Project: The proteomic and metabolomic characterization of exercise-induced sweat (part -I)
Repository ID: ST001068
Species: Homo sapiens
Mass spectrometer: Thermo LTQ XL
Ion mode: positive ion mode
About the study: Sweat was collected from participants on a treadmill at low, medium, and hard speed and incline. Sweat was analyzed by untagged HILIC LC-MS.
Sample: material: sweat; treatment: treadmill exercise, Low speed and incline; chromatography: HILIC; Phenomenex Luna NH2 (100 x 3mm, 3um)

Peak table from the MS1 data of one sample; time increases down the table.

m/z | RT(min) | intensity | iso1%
90.055 | 1.67 | 1.2e5 | -
87.091 | 1.69 | 1.1e5 | -
104.107 | 1.70 | 1.1e5 | -
195.123 | 1.70 | 9.2e4 | -
124.086 | 1.73 | 1.1e5 | -
195.122 | 1.74 | 1.2e5 | -
186.867 | 1.75 | 1.2e5 | -
73.076 | 1.76 | 8.2e4 | -
186.891 | 1.78 | 1.1e5 | -
86.096 | 1.78 | 8.6e4 | -
124.086 | 1.82 | 1.0e5 | -
87.092 | 1.83 | 1.1e5 | -
116.070 | 1.86 | 1.2e5 | -
195.122 | 1.86 | 1.1e5 | -
124.087 | 1.88 | 1.0e5 | -
87.092 | 1.94 | 1.2e5 | -
86.096 | 1.98 | 9.7e4 | -
124.087 | 2.01 | 9.4e4 | -
124.087 | 2.06 | 1.2e5 | -
217.104 | 2.07 | 1.2e5 | -
87.091 | 2.11 | 1.2e5 | -
74.060 | 2.14 | 7.9e4 | -
90.055 | 2.15 | 1.1e5 | -
73.076 | 2.15 | 1.0e5 | -
217.104 | 2.22 | 1.1e5 | -
83.060 | 2.23 | 8.0e4 | -
143.048 | 2.24 | 7.0e4 | -
195.123 | 2.27 | 9.0e4 | -
217.104 | 2.29 | 1.1e5 | -
139.050 | 2.32 | 7.8e4 | -
116.070 | 2.33 | 1.1e5 | -
90.055 | 2.42 | 8.3e4 | -
116.070 | 2.44 | 1.2e5 | -
87.091 | 2.45 | 1.1e5 | -
195.122 | 2.47 | 1.0e5 | -
139.050 | 2.51 | 1.1e5 | -
70.065 | 2.57 | 9.3e4 | -
87.092 | 2.59 | 1.1e5 | -
139.050 | 2.66 | 1.1e5 | -
139.050 | 2.71 | 9.7e4 | -
124.086 | 2.73 | 9.3e4 | -
73.076 | 2.76 | 9.0e4 | -
139.050 | 2.79 | 1.2e5 | -
174.014 | 2.87 | 1.1e5 | -
74.060 | 2.88 | 9.5e4 | -
353.123 | 2.96 | 1.0e5 | -
409.148 | 2.98 | 1.2e5 | -
61.039 | 2.99 | 1.1e5 | -
195.122 | 2.99 | 8.2e4 | -
90.055 | 3.01 | 8.9e4 | -
74.060 | 3.06 | 9.7e4 | -
115.086 | 3.12 | 1.2e5 | -
124.087 | 3.13 | 9.9e4 | -
87.091 | 3.13 | 1.1e5 | -
90.055 | 3.14 | 7.2e4 | -
166.086 | 3.18 | 8.8e4 | -
74.060 | 3.20 | 1.2e5 | -
87.091 | 3.21 | 1.1e5 | -
74.060 | 3.24 | 1.0e5 | -
116.070 | 3.31 | 1.1e5 | -
409.151 | 3.33 | 1.2e5 | -
74.060 | 3.33 | 1.1e5 | -
87.091 | 3.34 | 1.1e5 | -
186.891 | 3.36 | 1.1e5 | -
73.076 | 3.36 | 8.5e4 | -
409.150 | 3.37 | 1.2e5 | -
92.110 | 3.37 | 1.2e5 | -
195.122 | 3.39 | 9.4e4 | -
74.060 | 3.40 | 8.7e4 | -
86.096 | 3.40 | 1.1e5 | -
124.087 | 3.40 | 1.1e5 | -
92.110 | 3.43 | 9.8e4 | -
74.060 | 3.47 | 1.2e5 | -
125.937 | 3.47 | 1.1e5 | -
87.091 | 3.47 | 9.5e4 | -
92.110 | 3.48 | 1.2e5 | -
61.039 | 3.48 | 1.1e5 | -
90.055 | 3.53 | 1.0e5 | -
61.039 | 3.58 | 9.2e4 | -
125.937 | 3.59 | 1.1e5 | -
186.884 | 3.60 | 1.2e5 | -
86.096 | 3.65 | 1.1e5 | -
61.039 | 3.70 | 8.9e4 | -
90.055 | 3.72 | 1.1e5 | -
61.039 | 3.78 | 8.1e4 | -
176.113 | 3.78 | 1.0e5 | -
74.060 | 3.82 | 1.2e5 | -
90.055 | 3.82 | 1.1e5 | -
61.039 | 3.82 | 9.1e4 | -
72.081 | 3.86 | 8.8e4 | -
86.096 | 3.90 | 1.1e5 | -
186.880 | 3.93 | 1.2e5 | -
156.072 | 3.93 | 1.2e5 | -
61.039 | 4.01 | 9.4e4 | -
74.060 | 4.03 | 1.1e5 | -
61.039 | 4.05 | 9.8e4 | -
124.087 | 4.08 | 1.1e5 | -
80.987 | 4.11 | 1.0e5 | -
90.055 | 4.13 | 1.0e5 | -
124.086 | 4.15 | 1.1e5 | -
74.060 | 4.16 | 1.1e5 | -
186.896 | 4.17 | 1.2e5 | -
174.085 | 4.19 | 1.2e5 | -
174.085 | 4.24 | 1.2e5 | -
74.060 | 4.27 | 1.1e5 | -
124.086 | 4.27 | 1.1e5 | -
105.042 | 4.28 | 8.4e4 | -
86.096 | 4.29 | 1.0e5 | -
105.042 | 4.38 | 1.1e5 | -
233.079 | 4.39 | 1.1e5 | -
86.096 | 4.39 | 8.8e4 | -
90.055 | 4.42 | 9.4e4 | -
72.081 | 4.47 | 1.0e5 | -
61.039 | 4.47 | 1.1e5 | -
124.087 | 4.50 | 1.1e5 | -
86.096 | 4.53 | 1.0e5 | -
74.060 | 4.54 | 9.5e4 | -
124.086 | 4.56 | 9.8e4 | -
174.938 | 4.58 | 1.2e5 | -
106.039 | 4.63 | 1.2e5 | -
78.031 | 4.69 | 1.1e5 | -
124.100 | 4.71 | 1.2e5 | -
81.988 | 4.72 | 9.8e4 | -
122.084 | 4.77 | 1.0e5 | -
363.929 | 4.79 | 1.2e5 | -
122.084 | 4.89 | 1.2e5 | -
74.060 | 4.90 | 1.2e5 | -
227.955 | 4.94 | 1.1e5 | -
122.084 | 4.95 | 1.1e5 | -
186.863 | 5.00 | 1.1e5 | -
87.092 | 5.02 | 8.8e4 | -
116.070 | 5.08 | 1.2e5 | -
87.091 | 5.11 | 1.2e5 | -
124.100 | 5.11 | 9.9e4 | -
106.045 | 5.16 | 1.1e5 | -
164.029 | 5.16 | 1.1e5 | -
72.080 | 5.19 | 7.8e4 | -
106.045 | 5.21 | 8.9e4 | -
83.060 | 5.26 | 9.7e4 | -
116.070 | 5.30 | 1.0e5 | -
195.123 | 5.38 | 1.1e5 | -
73.076 | 5.43 | 8.1e4 | -
125.076 | 5.43 | 9.4e4 | -
134.018 | 5.46 | 1.1e5 | -
73.076 | 5.49 | 8.9e4 | -
72.081 | 5.49 | 1.1e5 | -
86.096 | 5.50 | 1.0e5 | -
90.977 | 5.51 | 1.2e5 | -
122.084 | 5.52 | 7.6e4 | -
83.060 | 5.53 | 1.1e5 | -
86.096 | 5.55 | 7.7e4 | -
158.963 | 5.58 | 1.2e5 | -
73.076 | 5.58 | 1.0e5 | -
86.097 | 5.58 | 9.8e4 | -
75.100 | 5.60 | 1.0e5 | -
72.080 | 5.61 | 1.1e5 | -
226.951 | 5.65 | 1.2e5 | -
72.080 | 5.66 | 8.6e4 | -
158.964 | 5.66 | 8.8e4 | -
124.087 | 5.67 | 8.8e4 | -
186.849 | 5.68 | 1.0e5 | -
86.096 | 5.70 | 1.1e5 | -
90.091 | 5.71 | 1.1e5 | -
72.081 | 5.72 | 1.2e5 | -
75.100 | 5.73 | 1.1e5 | -
65.019 | 5.74 | 1.2e5 | -
177.024 | 5.76 | 9.7e4 | -
81.988 | 5.77 | 1.2e5 | -
81.988 | 5.81 | 1.1e5 | -
65.019 | 5.82 | 9.7e4 | -
72.080 | 5.88 | 1.2e5 | -
115.086 | 5.88 | 1.1e5 | -
106.048 | 5.89 | 1.2e5 | -
65.019 | 5.94 | 1.0e5 | -
75.100 | 5.99 | 1.2e5 | -
115.086 | 5.99 | 1.0e5 | -
86.096 | 6.00 | 9.3e4 | -
81.988 | 6.00 | 1.1e5 | -
115.086 | 6.03 | 1.1e5 | -
86.096 | 6.04 | 1.2e5 | -
226.951 | 6.05 | 1.1e5 | -
83.060 | 6.11 | 1.2e5 | -
76.039 | 6.14 | 8.4e4 | -
72.081 | 6.20 | 1.0e5 | -
115.086 | 6.30 | 1.2e5 | -
286.152 | 6.30 | 9.2e4 | -
73.076 | 6.31 | 1.1e5 | -
115.086 | 6.37 | 8.0e4 | -
73.076 | 6.47 | 1.0e5 | -
86.096 | 6.60 | 1.0e5 | -
139.119 | 6.71 | 1.1e5 | -
72.081 | 6.78 | 1.2e5 | -
86.096 | 6.80 | 1.1e5 | -
156.077 | 6.81 | 1.1e5 | -
90.091 | 6.85 | 1.1e5 | -
156.077 | 6.87 | 1.1e5 | -
72.080 | 6.98 | 1.2e5 | -
73.076 | 7.14 | 1.0e5 | -
124.087 | 7.21 | 1.1e5 | -
227.113 | 7.28 | 1.1e5 | -
